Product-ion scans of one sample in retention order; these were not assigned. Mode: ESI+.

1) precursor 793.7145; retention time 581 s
[492.4122,41%]
[493.4171,90%]
[494.4232,100%]
[495.4290,96%]
[496.4304,56%]
[520.4374,40%]
[521.4454,45%]
[522.4479,39%]
[575.4939,44%]
[576.4991,52%]
[578.5087,39%]
[603.5201,68%]
[604.5273,76%]
[776.6716,34%]

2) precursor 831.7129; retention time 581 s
[59.0632,23%]
[184.0734,2%]
[604.5349,3%]
[690.6401,11%]
[814.6663,2%]
[831.7115,100%]

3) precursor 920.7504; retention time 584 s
[491.3714,5%]
[575.5016,16%]
[601.5154,16%]
[603.5318,100%]
[605.5472,13%]
[621.5366,5%]
[735.6316,4%]
[764.6368,4%]
[775.6633,7%]
[885.7867,34%]
[903.7930,12%]
[920.7581,76%]

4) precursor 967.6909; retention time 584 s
[116.9680,5%]
[195.0353,100%]
[967.6842,76%]

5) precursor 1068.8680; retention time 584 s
[184.0723,4%]
[873.7100,12%]
[874.7125,64%]
[1033.8778,7%]
[1050.9001,10%]
[1051.8920,3%]
[1068.8724,100%]

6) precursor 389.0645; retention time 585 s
[116.9685,30%]
[134.9784,5%]
[195.0367,100%]
[371.0563,19%]
[389.0666,5%]

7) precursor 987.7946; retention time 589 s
[59.0621,2%]
[184.0733,5%]
[195.0377,3%]
[237.0841,3%]
[872.7142,2%]
[888.7368,3%]
[900.7366,47%]
[987.7902,100%]

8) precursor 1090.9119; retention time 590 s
[628.5995,14%]
[646.6098,13%]
[1072.9055,100%]
[1090.9119,45%]

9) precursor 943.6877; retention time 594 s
[195.0358,100%]
[597.4866,6%]
[598.4890,11%]
[604.5329,4%]
[622.4930,7%]
[624.5069,6%]
[643.5309,5%]
[644.5291,5%]
[844.6729,6%]
[878.7177,4%]
[908.7700,5%]
[926.7814,10%]
[943.6996,83%]

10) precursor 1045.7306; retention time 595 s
[116.9688,5%]
[195.0359,100%]
[1045.7363,41%]

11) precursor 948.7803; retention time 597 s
[491.3715,7%]
[493.3882,16%]
[503.4069,7%]
[505.4251,4%]
[507.3666,4%]
[509.3816,3%]
[601.5161,13%]
[603.5319,18%]
[761.6480,3%]
[763.6662,3%]
[785.6596,3%]
[792.6666,3%]
[803.6945,8%]
[948.7797,100%]

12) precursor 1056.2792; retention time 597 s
[221.0863,7%]
[264.2704,13%]
[281.0551,7%]
[577.1130,7%]
[602.5837,21%]
[612.6020,9%]
[620.5970,14%]
[630.6147,8%]
[637.6443,9%]
[754.6179,15%]
[782.6503,100%]
[1020.8962,9%]
[1037.9384,7%]
[1038.8868,23%]

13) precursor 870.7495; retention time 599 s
[263.2366,10%]
[311.2574,5%]
[337.2730,6%]
[571.4679,15%]
[573.4808,100%]
[575.4963,13%]
[599.4965,90%]
[601.5117,8%]
[835.7115,10%]
[853.7184,68%]
[867.9514,5%]
[870.7425,65%]

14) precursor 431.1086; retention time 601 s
[116.9682,18%]
[195.0358,77%]
[237.0837,100%]
[431.1091,7%]

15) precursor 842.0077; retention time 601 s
[184.0742,100%]
[545.4576,19%]
[547.4791,7%]
[571.4547,5%]
[573.4732,7%]
[574.4934,7%]
[575.4995,23%]
[575.5135,16%]
[577.5199,5%]
[601.5194,5%]
[629.9864,18%]
[823.7014,6%]
[824.6982,6%]
[841.9991,9%]

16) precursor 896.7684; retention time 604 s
[261.2211,9%]
[263.2362,12%]
[337.2731,12%]
[597.4816,44%]
[599.4960,100%]
[600.5308,7%]
[600.8956,6%]
[601.1035,9%]
[601.2943,8%]
[601.5099,36%]
[861.7269,18%]
[879.7328,92%]
[893.8882,8%]
[896.7587,52%]

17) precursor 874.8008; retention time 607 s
[184.0739,100%]
[185.0771,17%]
[574.4880,29%]
[575.4945,57%]
[576.5010,73%]
[577.5052,73%]
[578.5147,17%]
[600.5008,29%]
[601.5032,42%]
[602.5152,23%]
[603.5197,23%]
[605.5391,17%]
[689.6410,89%]
[857.7411,98%]

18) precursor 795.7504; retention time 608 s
[494.4269,4%]
[495.4395,28%]
[496.4433,44%]
[521.4550,57%]
[522.4582,100%]
[523.4697,26%]
[524.4731,49%]
[549.4862,35%]
[550.4889,78%]
[551.4990,4%]
[552.5045,10%]
[577.5177,21%]
[578.5205,57%]
[606.5522,4%]

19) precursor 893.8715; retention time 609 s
[88.0768,22%]
[549.4858,53%]
[571.4661,53%]
[573.4878,100%]
[575.5009,83%]
[578.5145,17%]
[597.4797,59%]
[599.5018,83%]
[601.5160,35%]
[603.5328,52%]
[605.5392,13%]
[620.5299,15%]
[853.7245,15%]
[876.7595,17%]

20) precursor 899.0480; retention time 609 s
[575.4976,6%]
[576.5047,10%]
[577.5081,10%]
[597.4851,8%]
[598.4888,27%]
[599.4975,60%]
[600.5043,76%]
[601.5092,100%]
[602.5199,27%]
[603.5237,33%]
[627.5203,5%]
[863.7350,8%]
[881.7471,80%]
[895.8804,5%]

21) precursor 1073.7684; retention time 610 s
[116.9691,5%]
[195.0357,100%]
[1073.7626,74%]

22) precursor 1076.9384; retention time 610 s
[264.2686,6%]
[614.6206,8%]
[632.6301,19%]
[1058.9238,100%]
[1076.9347,35%]

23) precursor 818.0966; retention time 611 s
[184.0738,100%]
[185.0758,9%]
[518.5241,31%]
[519.4257,17%]
[521.4593,15%]
[547.4662,30%]
[547.5107,12%]
[551.4984,16%]
[573.4843,12%]
[575.5123,9%]
[633.5854,17%]
[799.6732,7%]
[800.7571,10%]
[800.7927,21%]

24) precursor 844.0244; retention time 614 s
[184.0745,100%]
[185.0749,5%]
[547.4678,8%]
[571.4713,5%]
[573.4745,13%]
[573.5142,5%]
[598.4912,7%]
[659.6067,4%]
[808.6621,8%]
[825.6961,14%]
[825.7243,5%]

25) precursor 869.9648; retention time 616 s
[184.0727,100%]
[185.0794,7%]
[499.4477,12%]
[571.4672,16%]
[572.4764,16%]
[573.4842,15%]
[575.4891,13%]
[598.4900,16%]
[599.4943,19%]
[601.5219,6%]
[852.7085,15%]
[855.7142,8%]
[855.7320,32%]

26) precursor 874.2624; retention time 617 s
[573.4873,20%]
[574.4903,43%]
[575.5011,57%]
[576.5048,100%]
[577.5106,26%]
[578.5201,12%]
[599.5023,24%]
[600.5057,61%]
[601.5146,28%]
[602.5210,37%]
[603.5256,9%]
[856.7444,29%]
[857.7479,12%]

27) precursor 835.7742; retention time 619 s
[535.4710,19%]
[536.4734,32%]
[537.4854,34%]
[538.4892,62%]
[549.4831,15%]
[550.4875,28%]
[561.4857,51%]
[562.4891,100%]
[563.5012,21%]
[564.5042,44%]
[575.5011,39%]
[576.5040,94%]
[578.5195,14%]
[590.5195,20%]

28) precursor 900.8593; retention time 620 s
[184.0734,5%]
[263.2365,6%]
[339.2873,4%]
[599.4991,37%]
[600.5020,82%]
[601.5071,100%]
[602.5168,93%]
[603.5204,98%]
[604.5356,21%]
[605.5370,22%]
[627.5240,6%]
[865.7504,13%]
[883.7585,95%]
[897.8948,7%]

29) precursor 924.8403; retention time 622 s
[313.2596,6%]
[339.2897,10%]
[575.5020,33%]
[577.5166,24%]
[599.5015,21%]
[601.5168,72%]
[603.5323,54%]
[625.5160,100%]
[627.5317,81%]
[629.5469,9%]
[651.5322,41%]
[653.5475,7%]
[889.7596,11%]
[907.7704,91%]

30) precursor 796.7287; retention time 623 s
[523.4694,98%]
[551.5005,50%]
[796.7336,100%]

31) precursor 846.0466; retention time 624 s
[125.0012,5%]
[184.0750,100%]
[185.0776,17%]
[523.4630,6%]
[547.4678,34%]
[549.4808,24%]
[549.5146,6%]
[573.4831,37%]
[574.4902,54%]
[575.4991,28%]
[576.4875,10%]
[600.4980,9%]
[601.5326,9%]
[661.5864,15%]

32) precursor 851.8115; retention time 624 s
[549.4831,6%]
[550.4871,22%]
[551.4931,39%]
[552.4990,41%]
[553.5082,29%]
[554.5097,22%]
[575.4981,11%]
[576.5040,49%]
[577.5079,100%]
[578.5115,94%]
[579.5225,30%]
[580.5245,26%]
[605.5388,8%]
[606.5411,8%]

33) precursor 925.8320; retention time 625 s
[287.2375,8%]
[339.2881,11%]
[577.5137,9%]
[578.5193,13%]
[601.5128,9%]
[602.5201,19%]
[603.5297,56%]
[604.5352,100%]
[625.5154,33%]
[626.5195,71%]
[627.5303,8%]
[628.5336,17%]
[652.5345,15%]
[908.7720,68%]

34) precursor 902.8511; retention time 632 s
[265.2528,4%]
[600.5059,11%]
[601.5159,54%]
[602.5191,96%]
[603.5228,100%]
[604.5352,67%]
[605.5383,69%]
[629.5406,4%]
[867.7682,7%]
[885.7781,49%]
[899.9066,6%]

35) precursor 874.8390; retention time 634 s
[263.2365,6%]
[573.4858,5%]
[575.4982,100%]
[577.5137,86%]
[601.5139,98%]
[603.5303,39%]
[839.7416,4%]
[857.7543,25%]
[871.9715,5%]

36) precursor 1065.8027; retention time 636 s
[116.9698,6%]
[195.0353,77%]
[871.6932,24%]
[877.8023,4%]
[881.7634,7%]
[907.7474,4%]
[1065.7988,100%]

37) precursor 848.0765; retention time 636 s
[548.4796,6%]
[549.4781,41%]
[549.5054,15%]
[550.4836,35%]
[551.4943,43%]
[573.4805,6%]
[574.4911,13%]
[574.5111,9%]
[575.4969,100%]
[576.4955,17%]
[576.5267,11%]
[577.5095,20%]
[577.5372,9%]
[662.6210,18%]

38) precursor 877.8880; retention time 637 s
[265.2528,7%]
[575.5006,6%]
[576.5041,12%]
[577.5132,82%]
[578.5164,100%]
[579.5284,4%]
[580.5293,6%]
[603.5290,63%]
[604.5324,86%]
[606.5477,7%]
[860.7733,18%]
[874.9856,6%]

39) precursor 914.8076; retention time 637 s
[589.5177,1%]
[599.5051,3%]
[601.5146,26%]
[603.5308,4%]
[615.5329,29%]
[617.5488,26%]
[627.5264,1%]
[629.5424,1%]
[897.7812,7%]
[914.8103,100%]

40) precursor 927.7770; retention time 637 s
[578.5197,19%]
[602.5173,28%]
[603.5291,25%]
[604.5353,45%]
[605.5461,43%]
[606.5500,89%]
[625.5208,15%]
[626.5200,33%]
[627.5330,46%]
[628.5343,100%]
[629.5491,21%]
[630.5521,38%]
[654.5502,19%]
[910.7897,84%]

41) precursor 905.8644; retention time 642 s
[602.5198,10%]
[603.5271,33%]
[604.5339,72%]
[605.5383,100%]
[606.5420,87%]
[607.5545,16%]
[608.5571,13%]
[888.7966,13%]

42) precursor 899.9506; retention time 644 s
[184.0735,9%]
[577.5088,10%]
[589.5156,7%]
[591.5260,19%]
[599.5042,33%]
[600.5034,67%]
[601.5189,66%]
[602.5210,100%]
[603.5300,34%]
[604.5351,7%]
[605.5437,5%]
[617.5429,12%]
[864.7507,5%]
[882.7602,44%]

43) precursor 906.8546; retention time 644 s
[603.5223,16%]
[604.5323,45%]
[605.5381,83%]
[606.5423,100%]
[607.5471,69%]
[608.5563,13%]
[609.5581,7%]
[889.8013,10%]

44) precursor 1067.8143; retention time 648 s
[116.9674,5%]
[184.0730,5%]
[195.0358,89%]
[872.6973,6%]
[873.7051,62%]
[909.7712,5%]
[1067.8087,100%]

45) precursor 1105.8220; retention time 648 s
[116.9676,5%]
[195.0353,80%]
[237.0799,3%]
[876.7785,4%]
[910.7745,5%]
[911.7807,39%]
[1105.8257,100%]

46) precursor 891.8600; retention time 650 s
[577.5118,13%]
[578.5200,17%]
[589.5148,7%]
[590.5198,13%]
[591.5330,53%]
[592.5367,100%]
[594.5502,8%]
[603.5327,27%]
[604.5372,57%]
[605.5432,8%]
[606.5553,7%]
[617.5500,9%]
[618.5524,22%]
[874.7916,6%]

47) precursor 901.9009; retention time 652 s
[184.0739,10%]
[601.5170,49%]
[602.5203,100%]
[603.5323,28%]
[604.5344,47%]
[884.7755,17%]

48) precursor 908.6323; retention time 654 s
[579.5281,11%]
[604.5336,17%]
[605.5372,54%]
[606.5438,85%]
[607.5503,100%]
[608.5559,90%]
[609.5592,50%]
[634.5750,4%]

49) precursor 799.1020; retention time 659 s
[217.0169,60%]
[411.0457,100%]
[587.0577,4%]
[605.0723,32%]
[799.0966,15%]

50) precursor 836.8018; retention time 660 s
[537.5209,76%]
[551.5012,6%]
[563.5364,100%]
[565.5513,5%]
[577.5164,21%]
[819.7759,15%]
[836.7994,28%]

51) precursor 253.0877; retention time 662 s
[59.0637,46%]
[116.9689,80%]
[134.9794,7%]
[195.0368,100%]
[253.0888,10%]

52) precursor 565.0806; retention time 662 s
[195.0365,27%]
[310.9961,5%]
[329.0075,13%]
[371.0551,100%]
[565.0842,8%]

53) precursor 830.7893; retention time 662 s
[184.0723,6%]
[531.5144,9%]
[533.5282,46%]
[535.5413,16%]
[557.5264,11%]
[559.5417,27%]
[561.5622,3%]
[689.6405,16%]
[813.7590,8%]
[830.7900,100%]

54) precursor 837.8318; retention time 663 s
[537.5220,38%]
[538.5260,68%]
[552.5054,5%]
[563.5389,48%]
[564.5421,100%]
[566.5579,5%]
[577.5157,9%]
[578.5204,20%]
[820.7798,21%]

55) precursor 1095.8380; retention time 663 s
[116.9684,4%]
[184.0790,3%]
[195.0355,65%]
[237.0826,6%]
[901.7355,44%]
[901.7973,3%]
[911.8152,3%]
[937.7844,5%]
[937.8058,8%]
[937.8450,8%]
[938.8176,33%]
[1000.7957,3%]
[1095.8370,100%]

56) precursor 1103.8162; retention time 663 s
[217.0205,5%]
[550.4875,4%]
[575.5042,4%]
[576.5096,5%]
[577.5210,4%]
[578.5171,6%]
[804.7095,5%]
[830.7181,6%]
[909.7826,100%]
[1103.8069,39%]

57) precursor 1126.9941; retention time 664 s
[237.0822,13%]
[571.4675,5%]
[573.4844,11%]
[575.4993,14%]
[577.5146,5%]
[599.5009,7%]
[601.5177,9%]
[603.5320,3%]
[827.7056,13%]
[829.7194,7%]
[853.7239,30%]
[855.7388,12%]
[1109.9614,3%]
[1126.9846,100%]

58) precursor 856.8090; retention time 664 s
[557.5267,9%]
[559.5418,70%]
[561.5581,11%]
[839.7806,15%]
[856.8030,100%]

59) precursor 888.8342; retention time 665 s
[587.5358,7%]
[589.5514,100%]
[591.5671,62%]
[601.5161,13%]
[603.5314,16%]
[617.5841,5%]
[871.8044,20%]
[888.8254,56%]

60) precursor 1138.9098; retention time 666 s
[195.0362,3%]
[459.2486,5%]
[502.2892,49%]
[752.5532,33%]
[1138.9053,100%]

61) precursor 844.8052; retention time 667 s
[184.0740,100%]
[545.5272,32%]
[547.4721,18%]
[547.5438,99%]
[549.5635,11%]
[559.5422,6%]
[571.5438,10%]
[573.4846,19%]
[573.5565,45%]
[599.4963,5%]
[601.5140,5%]
[659.5956,10%]
[827.7858,14%]
[844.8019,96%]

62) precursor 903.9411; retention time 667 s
[601.5169,6%]
[602.5206,12%]
[603.5322,61%]
[604.5353,100%]
[605.5460,7%]
[606.5493,11%]
[886.7892,10%]

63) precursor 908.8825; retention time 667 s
[561.5585,12%]
[578.5209,9%]
[579.5250,10%]
[605.5478,30%]
[606.5515,86%]
[607.5550,100%]
[608.5675,45%]
[609.5694,51%]
[634.5839,11%]
[635.5867,13%]
[891.8120,7%]

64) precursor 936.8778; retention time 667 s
[591.5698,2%]
[604.5426,2%]
[605.5396,5%]
[606.5457,9%]
[607.5522,8%]
[608.5599,6%]
[609.5646,5%]
[633.5725,5%]
[634.5740,9%]
[635.5847,13%]
[636.5880,13%]
[637.5941,9%]
[919.8448,2%]
[936.8658,100%]

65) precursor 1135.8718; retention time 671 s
[116.9671,5%]
[195.0352,100%]
[253.0885,5%]
[1133.9589,11%]
[1135.8633,64%]

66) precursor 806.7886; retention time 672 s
[507.5120,24%]
[533.5268,62%]
[535.5433,58%]
[561.5570,20%]
[691.6491,4%]
[789.7643,4%]
[806.7906,100%]

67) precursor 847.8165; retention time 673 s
[547.4703,22%]
[548.4714,40%]
[548.5500,20%]
[549.4866,31%]
[550.4908,65%]
[565.5524,16%]
[573.4871,28%]
[574.4889,69%]
[575.5016,43%]
[576.5042,100%]
[602.5168,22%]
[662.6141,29%]
[789.6202,15%]
[830.7268,17%]

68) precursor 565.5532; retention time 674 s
[116.9681,4%]
[195.0356,25%]
[310.9940,3%]
[329.0096,8%]
[353.0417,3%]
[371.0524,60%]
[565.5559,100%]

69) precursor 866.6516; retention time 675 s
[563.5342,6%]
[564.5387,11%]
[565.5474,31%]
[566.5541,56%]
[567.5585,53%]
[578.5202,9%]
[579.5289,64%]
[591.5663,14%]
[592.5700,40%]
[593.5754,49%]
[683.5870,6%]
[807.5830,9%]
[849.8113,21%]
[866.6534,100%]

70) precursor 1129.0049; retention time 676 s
[549.4850,2%]
[573.4832,10%]
[575.5017,16%]
[577.5145,11%]
[599.5027,6%]
[601.5161,9%]
[603.5340,6%]
[829.7234,10%]
[831.7405,4%]
[837.7216,2%]
[855.7421,36%]
[857.7501,3%]
[1111.9860,3%]
[1129.0055,100%]

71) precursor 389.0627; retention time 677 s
[116.9684,29%]
[134.9788,4%]
[195.0365,100%]
[371.0538,17%]
[389.0652,5%]

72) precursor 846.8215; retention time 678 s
[547.4697,4%]
[547.5431,43%]
[549.5595,85%]
[561.5580,4%]
[573.5595,47%]
[575.5007,19%]
[575.5733,26%]
[601.5173,7%]
[661.6094,9%]
[829.7928,4%]
[846.8148,100%]

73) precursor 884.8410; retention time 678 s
[535.5429,19%]
[561.5559,3%]
[585.5590,9%]
[587.5731,43%]
[589.5907,4%]
[611.5759,6%]
[867.8106,17%]
[881.7490,3%]
[884.8349,100%]

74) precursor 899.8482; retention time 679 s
[599.5001,32%]
[600.5051,66%]
[601.5167,49%]
[602.5220,100%]
[603.5387,4%]
[604.5380,6%]
[864.7523,5%]
[882.7585,53%]

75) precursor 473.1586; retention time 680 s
[116.9683,14%]
[134.9777,5%]
[195.0349,72%]
[237.0812,100%]
[279.0913,11%]
[473.1534,9%]

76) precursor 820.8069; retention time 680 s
[521.4539,10%]
[521.5275,34%]
[523.4700,10%]
[535.5437,5%]
[547.4706,19%]
[547.5416,49%]
[549.4856,21%]
[549.5582,35%]
[561.5587,6%]
[575.4996,19%]
[575.5751,11%]
[603.5350,3%]
[762.5894,5%]
[820.8047,100%]

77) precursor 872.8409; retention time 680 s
[184.0735,42%]
[573.5571,68%]
[575.5703,100%]
[577.5154,4%]
[599.5005,30%]
[601.5162,33%]
[687.6252,5%]
[855.7390,17%]
[855.8068,13%]

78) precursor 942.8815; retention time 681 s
[59.0632,11%]
[601.5136,17%]
[619.5956,5%]
[643.5981,59%]
[645.6145,100%]
[925.8461,36%]

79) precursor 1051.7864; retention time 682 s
[116.9667,4%]
[195.0349,76%]
[857.7204,4%]
[908.7816,6%]
[966.8312,10%]
[966.8616,16%]
[991.8623,4%]
[1051.7957,100%]

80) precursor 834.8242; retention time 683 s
[535.5416,100%]
[561.5581,89%]
[563.5731,12%]
[817.7939,5%]
[834.8208,84%]

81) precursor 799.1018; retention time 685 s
[217.0177,63%]
[411.0459,100%]
[587.0624,4%]
[605.0736,33%]
[799.1057,17%]

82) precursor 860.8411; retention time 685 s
[561.5592,100%]
[563.5754,18%]
[587.5758,12%]
[589.5906,15%]
[843.8147,6%]
[860.8370,58%]

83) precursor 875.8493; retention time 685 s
[59.0632,6%]
[575.5015,55%]
[576.5056,100%]
[577.5169,34%]
[578.5217,63%]
[601.5167,37%]
[602.5207,85%]
[603.5326,11%]
[604.5358,26%]
[690.6449,21%]
[858.7574,18%]

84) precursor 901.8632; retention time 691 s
[601.5170,52%]
[602.5200,100%]
[603.5315,26%]
[604.5356,48%]
[884.7742,20%]

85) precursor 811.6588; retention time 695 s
[146.9843,2%]
[184.0735,24%]
[538.4899,2%]
[538.5621,2%]
[606.5516,4%]
[628.5302,9%]
[628.5607,2%]
[631.6160,4%]
[713.6285,6%]
[752.5333,8%]
[752.5765,3%]
[752.6085,2%]
[793.6733,9%]
[811.6546,100%]

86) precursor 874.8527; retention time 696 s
[184.0733,4%]
[265.2526,4%]
[575.5016,100%]
[575.5681,47%]
[576.5055,4%]
[577.5172,81%]
[577.5847,10%]
[601.5171,99%]
[603.5317,31%]
[603.6047,13%]
[689.6426,28%]
[857.7538,20%]

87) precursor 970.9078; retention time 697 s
[88.0762,6%]
[601.5157,19%]
[645.6116,5%]
[671.6301,71%]
[673.6453,100%]
[910.7765,4%]
[953.8795,29%]

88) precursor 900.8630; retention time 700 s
[601.5168,100%]
[603.5320,54%]
[883.7715,16%]

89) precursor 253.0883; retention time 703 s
[59.0630,49%]
[116.9683,82%]
[134.9784,6%]
[195.0360,100%]
[253.0893,10%]

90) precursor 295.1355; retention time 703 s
[116.9683,55%]
[134.9782,6%]
[195.0359,100%]
[237.0827,97%]

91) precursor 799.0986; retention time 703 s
[217.0172,66%]
[411.0453,100%]
[605.0726,28%]
[799.1013,14%]

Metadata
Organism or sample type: Mus musculus
Genotype: db/+ heterozygote
Strain: BL6 (C57BL/6J)
Time: 36 weeks of age
Method: QTOF positive mode
Treatment: high-fat diet (54% kcal lard)
Material: sciatic nerve
Dataset: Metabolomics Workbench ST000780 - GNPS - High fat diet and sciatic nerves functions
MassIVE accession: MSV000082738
